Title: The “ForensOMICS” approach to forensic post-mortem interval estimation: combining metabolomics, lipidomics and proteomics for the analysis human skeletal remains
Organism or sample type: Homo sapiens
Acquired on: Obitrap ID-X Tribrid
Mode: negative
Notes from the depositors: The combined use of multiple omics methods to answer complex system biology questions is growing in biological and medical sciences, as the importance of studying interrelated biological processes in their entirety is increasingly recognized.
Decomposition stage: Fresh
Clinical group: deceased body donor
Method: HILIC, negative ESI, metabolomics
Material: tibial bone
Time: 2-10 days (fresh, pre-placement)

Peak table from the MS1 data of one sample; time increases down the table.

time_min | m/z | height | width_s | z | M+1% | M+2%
8.26 | 1000.737 | 4.3e4 | 19 | - | - | -
8.26 | 611.381 | 3.5e4 | 9 | - | - | -
8.26 | 559.306 | 3.3e4 | 5 | - | - | -
8.27 | 905.564 | 5.4e4 | 5 | 1 | 51 | -
8.27 | 1037.702 | 4.9e4 | 5 | - | - | -
8.27 | 909.703 | 4.5e4 | 7 | - | - | -
8.28 | 907.721 | 7.5e4 | 7 | - | - | -
8.28 | 911.582 | 4.2e4 | 5 | - | - | -
8.29 | 821.568 | 1.7e5 | 6 | 1 | 62 | -
8.29 | 881.631 | 1.4e5 | 16 | - | - | -
8.29 | 948.658 | 1.2e5 | 5 | 1 | 60 | 34
8.29 | 901.638 | 1.1e5 | 17 | 1 | 69 | -
8.29 | 905.632 | 7.4e4 | 6 | - | - | -
8.29 | 877.593 | 7.0e4 | 4 | 1 | 46 | -
8.29 | 1030.543 | 6.5e4 | 5 | - | - | -
8.29 | 939.599 | 6.4e4 | 3 | 1 | 57 | -
8.29 | 673.391 | 4.0e4 | 19 | - | - | -
8.30 | 961.551 | 1.6e5 | 6 | 1 | 69 | 28
8.30 | 1062.742 | 1.3e5 | 6 | 1 | 89 | -
8.30 | 907.645 | 1.2e5 | 28 | 1 | 76 | -
8.30 | 1167.920 | 1.2e5 | 5 | 1 | 86 | 42
8.30 | 933.582 | 7.6e4 | 5 | 1 | 61 | -
8.30 | 793.596 | 6.6e4 | 5 | - | - | -
8.30 | 827.639 | 5.4e4 | 8 | - | - | -
8.30 | 755.544 | 4.9e4 | 3 | - | - | -
8.30 | 874.608 | 4.5e4 | 5 | - | - | -
8.30 | 1075.754 | 4.4e4 | 11 | - | - | -
8.30 | 1044.701 | 4.3e4 | 5 | - | - | -
8.30 | 889.551 | 4.1e4 | 5 | - | - | -
8.30 | 1035.556 | 3.6e4 | 4 | - | - | -
8.30 | 722.405 | 3.3e4 | 5 | - | - | -
8.31 | 781.579 | 9.0e4 | 6 | 1 | 60 | -
8.31 | 967.568 | 9.0e4 | 5 | 1 | 83 | -
8.31 | 861.578 | 7.7e4 | 4 | - | - | -
8.31 | 930.708 | 6.1e4 | 4 | - | - | -
8.31 | 1025.686 | 5.8e4 | 6 | - | - | -
8.31 | 743.601 | 5.3e4 | 3 | - | - | -
8.31 | 1055.737 | 4.9e4 | 37 | 1 | 64 | -
8.31 | 890.557 | 3.9e4 | 3 | - | - | -
8.32 | 823.589 | 9.7e4 | 6 | 1 | 42 | -
8.32 | 848.627 | 9.2e4 | 9 | - | - | -
8.32 | 1101.698 | 6.0e4 | 18 | - | - | -
8.32 | 1107.881 | 4.4e4 | 4 | 1 | 77 | -
8.32 | 1105.720 | 3.5e4 | 5 | - | - | -
8.33 | 847.627 | 9.7e4 | 20 | - | - | -
8.33 | 974.674 | 7.2e4 | 7 | 1 | 95 | 53
8.33 | 1088.756 | 7.1e4 | 6 | - | - | -
8.33 | 985.613 | 6.9e4 | 5 | 1 | 56 | -
8.33 | 1194.936 | 6.4e4 | 7 | 1 | 67 | -
8.33 | 1073.746 | 6.1e4 | 18 | - | - | -
8.33 | 887.593 | 5.5e4 | 11 | - | - | -
8.33 | 687.429 | 5.3e4 | 9 | - | - | -
8.33 | 914.611 | 3.2e4 | 6 | - | - | -
8.34 | 926.599 | 1.4e5 | 6 | 1 | 29 | -
8.34 | 845.628 | 1.1e5 | 6 | - | - | -
8.34 | 795.631 | 9.2e4 | 5 | 1 | 46 | -
8.34 | 891.690 | 8.9e4 | 5 | 1 | 62 | -
8.34 | 1123.899 | 8.4e4 | 12 | - | - | -
8.34 | 789.708 | 7.6e4 | 5 | - | - | -
8.34 | 860.620 | 5.9e4 | 13 | - | - | -
8.34 | 904.655 | 5.7e4 | 13 | - | - | -
8.34 | 1036.725 | 5.7e4 | 5 | 1 | 64 | -
8.34 | 1128.719 | 5.0e4 | 7 | - | - | -
8.34 | 994.587 | 4.4e4 | 3 | - | - | -
8.34 | 1102.702 | 4.3e4 | 26 | - | - | -
8.34 | 936.724 | 3.7e4 | 10 | - | - | -
8.34 | 1056.558 | 3.4e4 | 3 | - | - | -
8.34 | 1051.701 | 3.1e4 | 4 | - | - | -
8.35 | 852.656 | 5.6e4 | 5 | - | - | -
8.35 | 1041.755 | 5.1e4 | 7 | - | - | -
8.35 | 1043.701 | 4.9e4 | 7 | - | - | -
8.35 | 788.609 | 4.1e4 | 6 | - | - | -
8.35 | 1053.599 | 4.0e4 | 3 | - | - | -
8.36 | 599.327 | 4.6e4 | 47 | - | - | -
8.36 | 993.688 | 4.5e4 | 5 | - | - | -
8.36 | 954.646 | 3.6e4 | 7 | - | - | -
8.36 | 690.391 | 3.4e4 | 47 | - | - | -
8.37 | 1193.935 | 9.5e4 | 5 | - | - | -
8.37 | 846.630 | 6.8e4 | 7 | - | - | -
8.37 | 1127.715 | 6.8e4 | 11 | - | - | -
8.37 | 965.611 | 6.3e4 | 6 | 1 | 47 | -
8.37 | 819.610 | 4.9e4 | 4 | - | - | -
8.37 | 1089.758 | 4.7e4 | 5 | - | - | -
8.37 | 884.650 | 4.7e4 | 8 | - | - | -
8.37 | 509.350 | 3.3e4 | 4 | - | - | -
8.37 | 439.281 | 3.3e4 | 4 | - | - | -
8.38 | 643.374 | 8.5e4 | 72 | - | - | -
8.38 | 733.438 | 6.9e4 | 53 | - | - | -
8.38 | 867.547 | 3.6e4 | 3 | - | - | -
8.39 | 813.606 | 5.8e4 | 12 | - | - | -
8.39 | 1039.718 | 5.6e4 | 8 | - | - | -
8.39 | 1183.949 | 5.6e4 | 3 | - | - | -
8.39 | 959.598 | 4.8e4 | 4 | - | - | -
8.39 | 637.502 | 4.4e4 | 11 | - | - | -
8.39 | 873.566 | 4.1e4 | 5 | - | - | -
8.39 | 1069.865 | 4.0e4 | 2 | - | - | -
8.39 | 832.450 | 3.7e4 | 29 | - | - | -
8.39 | 922.660 | 3.4e4 | 4 | - | - | -
8.40 | 655.494 | 6.8e4 | 6 | 1 | 44 | -
8.40 | 953.728 | 6.7e4 | 10 | 1 | 72 | -
8.40 | 1038.714 | 4.0e4 | 11 | - | - | -
8.40 | 576.862 | 3.5e4 | 5 | - | - | -
8.40 | 654.494 | 3.5e4 | 12 | - | - | -
8.40 | 676.391 | 3.4e4 | 10 | - | - | -
8.41 | 1049.697 | 4.9e4 | 9 | - | - | -
8.41 | 873.646 | 3.3e4 | 8 | - | - | -
8.41 | 517.298 | 3.2e4 | 10 | - | - | -
8.42 | 769.612 | 8.2e4 | 8 | 1 | 61 | -
8.42 | 757.676 | 7.2e4 | 4 | - | - | -
8.42 | 844.631 | 4.2e4 | 16 | - | - | -
8.42 | 856.615 | 3.8e4 | 16 | - | - | -
8.42 | 877.589 | 3.7e4 | 4 | - | - | -
8.42 | 520.391 | 3.5e4 | 20 | - | - | -
8.42 | 1035.554 | 3.2e4 | 4 | - | - | -
8.43 | 744.552 | 1.2e5 | 4 | 1 | 42 | -
8.43 | 1001.689 | 9.0e4 | 36 | - | - | -
8.43 | 861.574 | 6.4e4 | 3 | - | - | -
8.43 | 772.374 | 4.4e4 | 10 | - | - | -
8.43 | 627.474 | 4.3e4 | 8 | - | - | -
8.43 | 1097.524 | 4.2e4 | 3 | - | - | -
8.44 | 961.551 | 1.4e5 | 5 | 1 | 49 | -
8.44 | 821.566 | 1.2e5 | 6 | - | - | -
8.44 | 1062.741 | 1.1e5 | 6 | - | - | -
8.44 | 598.539 | 9.5e4 | 4 | 1 | 24 | -
8.44 | 1029.538 | 7.2e4 | 5 | 1 | 49 | -
8.44 | 895.644 | 6.2e4 | 12 | 1 | 79 | -
8.44 | 790.403 | 3.6e4 | 29 | - | - | -
8.44 | 601.377 | 3.3e4 | 7 | - | - | -
8.45 | 681.508 | 1.1e5 | 13 | 1 | 45 | -
8.45 | 1027.704 | 9.5e4 | 20 | - | - | -
8.45 | 759.575 | 7.2e4 | 10 | 1 | 59 | -
8.45 | 1012.710 | 7.0e4 | 38 | - | - | -
8.45 | 881.671 | 5.5e4 | 21 | 1 | 45 | -
8.45 | 1194.938 | 5.3e4 | 4 | - | - | -
8.45 | 795.931 | 4.4e4 | 6 | - | - | -
8.45 | 903.605 | 4.4e4 | 14 | 1 | 71 | -
8.45 | 889.550 | 4.3e4 | 7 | - | - | -
8.46 | 847.579 | 1.4e5 | 5 | 1 | 59 | 21
8.46 | 568.529 | 8.6e4 | 5 | - | - | -
8.46 | 931.681 | 8.0e4 | 14 | - | - | -
8.46 | 908.726 | 4.5e4 | 14 | - | - | -
8.46 | 915.566 | 3.7e4 | 4 | - | - | -
8.46 | 848.667 | 3.6e4 | 6 | - | - | -
8.46 | 858.567 | 3.6e4 | 9 | - | - | -
8.46 | 631.344 | 3.3e4 | 13 | - | - | -
8.47 | 906.668 | 5.6e4 | 16 | - | - | -
8.47 | 1038.698 | 5.4e4 | 13 | - | - | -
8.47 | 869.630 | 5.2e4 | 18 | - | - | -
8.47 | 755.544 | 4.7e4 | 18 | - | - | -
8.47 | 916.694 | 3.5e4 | 7 | - | - | -
8.48 | 1122.898 | 1.5e5 | 6 | - | - | -
8.48 | 1024.735 | 1.1e5 | 38 | - | - | -
8.48 | 1055.553 | 5.8e4 | 6 | 1 | 64 | -
8.48 | 928.672 | 4.2e4 | 10 | - | - | -
8.48 | 888.594 | 3.5e4 | 5 | - | - | -
8.48 | 987.565 | 1.5e5 | 7 | 1 | 60 | -
8.48 | 841.650 | 9.8e4 | 6 | 1 | 66 | -
8.48 | 993.583 | 8.2e4 | 6 | - | - | -
8.48 | 847.664 | 5.4e4 | 6 | - | - | -
8.48 | 932.683 | 5.3e4 | 12 | - | - | -
8.48 | 687.429 | 5.0e4 | 24 | - | - | -
8.48 | 1089.761 | 4.2e4 | 5 | - | - | -
8.48 | 783.388 | 3.8e4 | 6 | - | - | -
8.50 | 757.559 | 7.4e4 | 7 | 1 | 63 | -
8.50 | 888.657 | 4.0e4 | 16 | - | - | -
8.50 | 477.342 | 3.8e4 | 24 | - | - | -
8.51 | 745.588 | 9.1e4 | 12 | - | - | -
8.51 | 868.653 | 8.9e4 | 21 | - | - | -
8.51 | 994.588 | 4.8e4 | 5 | - | - | -
8.51 | 874.602 | 3.7e4 | 5 | - | - | -
8.52 | 1032.739 | 1.3e5 | 47 | - | - | -
8.52 | 977.687 | 1.2e5 | 29 | - | - | -
8.52 | 862.642 | 6.7e4 | 9 | - | - | -
8.52 | 1039.738 | 6.7e4 | 2 | - | - | -
8.52 | 927.665 | 6.6e4 | 26 | - | - | -
8.52 | 832.449 | 5.5e4 | 9 | - | - | -
8.52 | 798.594 | 3.9e4 | 4 | - | - | -
8.52 | 1003.774 | 3.7e4 | 5 | - | - | -
8.52 | 1074.752 | 3.4e4 | 18 | - | - | -
8.53 | 883.643 | 9.6e4 | 16 | 1 | 51 | -
8.53 | 1011.706 | 9.0e4 | 18 | - | - | -
8.53 | 674.462 | 8.7e4 | 5 | 1 | 52 | -
8.53 | 832.659 | 5.3e4 | 7 | - | - | -
8.53 | 930.685 | 5.2e4 | 9 | - | - | -
8.53 | 802.626 | 4.9e4 | 7 | - | - | -
8.53 | 870.635 | 3.8e4 | 18 | - | - | -
8.53 | 890.638 | 3.6e4 | 7 | - | - | -
8.53 | 680.510 | 3.4e4 | 4 | - | - | -
8.54 | 800.623 | 1.1e5 | 4 | - | - | -
8.54 | 1095.686 | 3.5e4 | 20 | - | - | -
8.55 | 653.490 | 5.1e4 | 5 | - | - | -
8.55 | 708.527 | 4.9e4 | 9 | - | - | -
8.55 | 793.580 | 4.2e4 | 17 | - | - | -
8.55 | 873.643 | 3.9e4 | 4 | - | - | -
8.56 | 678.526 | 1.7e5 | 5 | 1 | 47 | -
8.56 | 649.550 | 1.1e5 | 4 | 1 | 37 | -
8.56 | 801.624 | 9.3e4 | 6 | - | - | -
8.56 | 929.677 | 6.7e4 | 16 | - | - | -
8.56 | 564.532 | 5.1e4 | 5 | - | - | -
8.56 | 663.518 | 4.9e4 | 7 | - | - | -
8.56 | 704.547 | 4.5e4 | 5 | - | - | -
8.56 | 954.646 | 4.2e4 | 13 | - | - | -
8.56 | 994.702 | 3.8e4 | 10 | - | - | -
8.56 | 697.408 | 3.6e4 | 8 | - | - | -
8.56 | 925.651 | 3.5e4 | 5 | - | - | -
8.56 | 1075.835 | 3.4e4 | 5 | - | - | -
8.57 | 852.656 | 8.9e4 | 5 | - | - | -
8.57 | 952.671 | 5.2e4 | 7 | - | - | -
8.58 | 978.690 | 8.8e4 | 19 | - | - | -
8.58 | 707.525 | 7.0e4 | 6 | - | - | -
8.58 | 855.612 | 6.8e4 | 10 | - | - | -
8.58 | 1037.698 | 5.7e4 | 16 | - | - | -
8.58 | 885.653 | 5.4e4 | 8 | - | - | -
8.58 | 1042.765 | 3.9e4 | 16 | - | - | -
8.58 | 494.150 | 3.6e4 | 8 | - | - | -
8.58 | 841.632 | 3.4e4 | 10 | - | - | -
8.58 | 1096.691 | 3.4e4 | 9 | - | - | -
8.58 | 377.299 | 3.4e4 | 7 | - | - | -
8.59 | 953.684 | 1.5e5 | 20 | 1 | 58 | -
8.59 | 882.632 | 1.0e5 | 11 | - | - | -
8.59 | 1050.749 | 1.0e5 | 34 | - | - | -
8.59 | 905.665 | 5.2e4 | 17 | - | - | -
8.59 | 1064.718 | 5.0e4 | 16 | - | - | -
8.59 | 761.588 | 3.7e4 | 5 | - | - | -
8.60 | 857.671 | 1.7e5 | 6 | 1 | 48 | -
8.60 | 741.565 | 1.0e5 | 9 | 1 | 49 | -
8.60 | 979.749 | 6.2e4 | 12 | - | - | -
8.60 | 374.905 | 4.4e4 | 8 | - | - | -
8.60 | 760.576 | 4.3e4 | 9 | - | - | -
8.60 | 767.573 | 4.2e4 | 13 | - | - | -
8.60 | 370.159 | 3.7e4 | 20 | - | - | -
8.60 | 733.550 | 3.5e4 | 9 | - | - | -
8.60 | 1102.700 | 3.2e4 | 10 | - | - | -
8.61 | 1018.719 | 1.6e5 | 15 | - | - | -
8.61 | 875.683 | 1.5e5 | 6 | 1 | 70 | -
8.61 | 911.639 | 8.2e4 | 4 | - | - | -
8.61 | 960.714 | 5.8e4 | 19 | - | - | -
8.61 | 760.615 | 5.5e4 | 12 | - | - | -
8.61 | 719.574 | 5.4e4 | 6 | - | - | -
8.61 | 1080.700 | 3.8e4 | 20 | - | - | -
8.62 | 732.438 | 1.7e5 | 77 | - | - | -
8.62 | 797.611 | 6.0e4 | 4 | - | - | -
8.62 | 826.640 | 5.6e4 | 5 | 1 | 63 | -
8.62 | 864.657 | 4.0e4 | 9 | - | - | -
8.62 | 1039.702 | 3.9e4 | 11 | - | - | -
8.62 | 916.691 | 3.6e4 | 6 | - | - | -
8.62 | 1053.674 | 3.5e4 | 7 | - | - | -
8.63 | 887.665 | 4.7e4 | 8 | - | - | -
8.63 | 842.647 | 4.3e4 | 6 | - | - | -
8.63 | 652.542 | 3.4e4 | 4 | - | - | -
8.64 | 1178.774 | 1.5e5 | 5 | 1 | 63 | 28
8.64 | 759.612 | 1.1e5 | 9 | - | - | -
8.64 | 1063.710 | 5.5e4 | 15 | - | - | -
8.64 | 653.545 | 5.5e4 | 5 | - | - | -
8.64 | 846.615 | 4.4e4 | 14 | - | - | -
8.64 | 700.444 | 4.2e4 | 20 | - | - | -
8.64 | 489.285 | 3.6e4 | 30 | - | - | -
8.64 | 750.532 | 3.1e4 | 2 | - | - | -
8.65 | 1048.734 | 1.4e5 | 29 | - | - | -
8.65 | 737.591 | 1.3e5 | 6 | 1 | 50 | -
8.65 | 749.591 | 9.4e4 | 5 | - | - | -
8.65 | 626.526 | 8.9e4 | 5 | - | - | -
8.65 | 819.595 | 5.0e4 | 8 | - | - | -
8.65 | 1041.761 | 4.3e4 | 12 | - | - | -
8.67 | 959.711 | 9.7e4 | 8 | - | - | -
8.67 | 885.630 | 9.0e4 | 5 | 1 | 53 | -
8.67 | 356.279 | 7.3e4 | 5 | - | - | -
8.67 | 869.669 | 6.7e4 | 15 | - | - | -
8.67 | 1104.714 | 4.6e4 | 11 | - | - | -
8.67 | 871.625 | 3.4e4 | 4 | - | - | -
8.68 | 632.487 | 1.1e5 | 5 | 1 | 33 | -
8.68 | 889.635 | 3.3e4 | 14 | - | - | -
8.69 | 618.351 | 4.0e4 | 63 | - | - | -
8.69 | 1077.773 | 3.9e4 | 4 | - | - | -
8.69 | 1082.718 | 3.8e4 | 6 | - | - | -
8.69 | 377.299 | 3.4e4 | 16 | - | - | -
8.70 | 1019.721 | 7.7e4 | 6 | - | - | -
8.70 | 845.610 | 5.8e4 | 9 | - | - | -
8.70 | 1040.744 | 3.7e4 | 21 | - | - | -
8.71 | 1079.694 | 6.6e4 | 10 | - | - | -
8.71 | 870.674 | 3.7e4 | 7 | - | - | -
8.71 | 1127.713 | 3.6e4 | 10 | - | - | -
8.72 | 811.590 | 7.0e4 | 7 | 1 | 52 | -
8.73 | 1081.713 | 3.9e4 | 15 | - | - | -
8.74 | 1076.766 | 4.5e4 | 30 | - | - | -
8.74 | 820.632 | 3.7e4 | 20 | - | - | -
8.74 | 815.597 | 3.3e4 | 6 | - | - | -
8.75 | 792.608 | 1.4e5 | 6 | 1 | 52 | -
8.75 | 846.644 | 4.8e4 | 7 | - | - | -
8.76 | 1030.723 | 1.4e5 | 38 | - | - | -
8.76 | 872.659 | 3.8e4 | 3 | - | - | -
8.76 | 772.374 | 3.8e4 | 16 | - | - | -
8.76 | 1105.713 | 3.7e4 | 16 | 1 | 66 | -
8.76 | 709.362 | 3.6e4 | 17 | - | - | -
8.76 | 797.583 | 3.6e4 | 6 | - | - | -
8.76 | 649.370 | 3.3e4 | 17 | - | - | -
8.77 | 642.376 | 1.7e5 | 188 | - | - | -
8.77 | 1016.743 | 1.5e5 | 24 | - | - | -
8.77 | 1051.757 | 5.7e4 | 11 | - | - | -
8.77 | 1111.719 | 4.6e4 | 8 | 1 | 47 | -
8.77 | 446.261 | 4.2e4 | 62 | - | - | -
8.77 | 833.451 | 4.0e4 | 18 | - | - | -
8.77 | 684.338 | 3.9e4 | 15 | - | - | -
8.77 | 791.602 | 3.5e4 | 4 | - | - | -
8.77 | 912.722 | 3.4e4 | 12 | - | - | -
8.77 | 1021.777 | 3.2e4 | 7 | - | - | -
8.77 | 925.695 | 1.6e5 | 11 | - | - | -
8.77 | 765.618 | 7.2e4 | 11 | 1 | 43 | -
8.77 | 823.591 | 3.4e4 | 4 | - | - | -
8.77 | 1089.714 | 3.4e4 | 7 | - | - | -
8.78 | 695.580 | 6.9e4 | 5 | 1 | 60 | -
8.78 | 1065.725 | 3.9e4 | 22 | 1 | 57 | -
8.78 | 412.121 | 3.4e4 | 14 | - | - | -
8.78 | 1040.704 | 3.3e4 | 6 | - | - | -
8.78 | 818.622 | 3.1e4 | 3 | - | - | -
8.79 | 838.609 | 1.7e5 | 5 | - | - | -
8.79 | 624.555 | 9.7e4 | 4 | 1 | 39 | -
8.79 | 751.408 | 4.1e4 | 34 | 1 | 76 | -
8.80 | 1049.744 | 1.6e5 | 42 | - | - | -
8.80 | 708.612 | 1.4e5 | 6 | 1 | 43 | -
8.80 | 926.699 | 9.6e4 | 15 | 1 | 83 | -
8.80 | 1057.710 | 8.6e4 | 20 | - | - | -
8.80 | 582.878 | 8.2e4 | 19 | - | - | -
8.80 | 911.717 | 6.7e4 | 13 | - | - | -
8.80 | 1075.762 | 5.6e4 | 21 | - | - | -
8.80 | 1129.727 | 4.8e4 | 15 | - | - | -
8.80 | 1002.717 | 3.8e4 | 15 | - | - | -
8.80 | 727.387 | 3.7e4 | 13 | - | - | -
8.80 | 673.391 | 3.4e4 | 16 | - | - | -
8.80 | 698.585 | 3.2e4 | 3 | - | - | -
8.81 | 838.647 | 6.6e4 | 5 | - | - | -
8.81 | 859.625 | 6.5e4 | 7 | 1 | 46 | -
8.81 | 374.905 | 3.9e4 | 16 | - | - | -
8.81 | 545.313 | 3.3e4 | 39 | - | - | -
8.81 | 726.532 | 3.3e4 | 5 | - | - | -
8.82 | 1041.716 | 7.6e4 | 17 | 1 | 63 | -
8.82 | 783.596 | 4.2e4 | 18 | - | - | -
8.83 | 721.596 | 1.3e5 | 6 | 1 | 59 | -
8.83 | 954.730 | 1.2e5 | 20 | 1 | 33 | -
8.83 | 743.581 | 8.4e4 | 6 | - | - | -
8.83 | 1057.755 | 5.7e4 | 23 | - | - | -
8.83 | 872.676 | 5.7e4 | 5 | 1 | 44 | -
8.83 | 728.557 | 4.9e4 | 4 | - | - | -
8.83 | 917.709 | 3.7e4 | 6 | - | - | -
8.83 | 396.889 | 3.5e4 | 32 | - | - | -
8.83 | 629.545 | 3.4e4 | 3 | - | - | -
8.83 | 781.571 | 3.3e4 | 11 | - | - | -
8.83 | 570.844 | 3.2e4 | 12 | - | - | -
8.84 | 682.596 | 1.0e5 | 6 | 1 | 48 | -
8.84 | 602.526 | 8.8e4 | 5 | 1 | 28 | -
8.84 | 885.643 | 6.3e4 | 6 | 1 | 61 | -
8.84 | 899.679 | 4.9e4 | 7 | - | - | -
8.84 | 644.848 | 4.6e4 | 24 | - | - | -
8.84 | 928.712 | 4.5e4 | 16 | - | - | -
8.85 | 962.771 | 1.6e5 | 7 | - | - | -
8.85 | 1084.708 | 1.1e5 | 5 | 1 | 64 | -
8.85 | 813.602 | 7.5e4 | 7 | 1 | 61 | -
8.85 | 959.675 | 6.4e4 | 7 | 1 | 58 | -
8.85 | 712.607 | 3.6e4 | 5 | - | - | -
8.86 | 599.527 | 6.8e4 | 4 | 1 | 63 | -
8.86 | 626.545 | 5.4e4 | 3 | - | - | -
8.86 | 504.863 | 5.1e4 | 7 | - | - | -
8.86 | 723.532 | 3.3e4 | 3 | - | - | -
8.86 | 756.544 | 3.3e4 | 7 | - | - | -
8.86 | 847.666 | 3.2e4 | 6 | - | - | -
8.87 | 904.692 | 8.6e4 | 19 | - | - | -
8.87 | 877.551 | 5.4e4 | 16 | - | - | -
8.87 | 436.875 | 5.3e4 | 25 | - | - | -
8.87 | 375.255 | 3.7e4 | 31 | - | - | -
8.87 | 1152.696 | 3.2e4 | 3 | - | - | -
8.88 | 953.751 | 1.5e5 | 17 | - | - | -
8.88 | 520.908 | 5.4e4 | 26 | - | - | -
8.89 | 576.861 | 7.2e4 | 28 | - | - | -
8.89 | 588.895 | 4.2e4 | 10 | - | - | -
8.89 | 650.865 | 3.9e4 | 19 | - | - | -
8.89 | 514.891 | 1.5e5 | 26 | - | - | -
8.89 | 384.933 | 1.2e5 | 30 | - | - | -
8.89 | 508.874 | 1.1e5 | 27 | - | - | -
8.89 | 1058.702 | 8.5e4 | 6 | - | - | -
8.89 | 845.609 | 5.9e4 | 4 | - | - | -
8.89 | 814.638 | 4.7e4 | 3 | - | - | -
8.89 | 757.559 | 4.4e4 | 6 | - | - | -
8.89 | 762.454 | 3.4e4 | 20 | - | - | -
8.90 | 1051.716 | 4.6e4 | 12 | - | - | -
8.90 | 1087.759 | 4.0e4 | 3 | - | - | -
8.90 | 442.892 | 3.5e4 | 17 | - | - | -
8.91 | 1035.769 | 1.1e5 | 14 | 1 | 49 | -
8.91 | 452.921 | 9.9e4 | 27 | - | - | -
8.91 | 1045.745 | 7.5e4 | 15 | - | - | -
8.91 | 935.711 | 5.9e4 | 8 | 1 | 54 | -
8.92 | 811.590 | 3.5e4 | 4 | - | - | -
8.93 | 1039.702 | 5.8e4 | 12 | - | - | -
8.93 | 614.526 | 3.8e4 | 5 | - | - | -
8.93 | 934.699 | 3.1e4 | 6 | - | - | -
8.94 | 901.675 | 4.2e4 | 4 | - | - | -
8.94 | 1046.752 | 4.1e4 | 17 | - | - | -
8.94 | 907.718 | 3.3e4 | 4 | - | - | -
8.95 | 1043.774 | 6.5e4 | 16 | - | - | -
8.95 | 570.337 | 5.2e4 | 37 | - | - | -
8.95 | 1077.740 | 4.4e4 | 8 | 1 | 70 | -
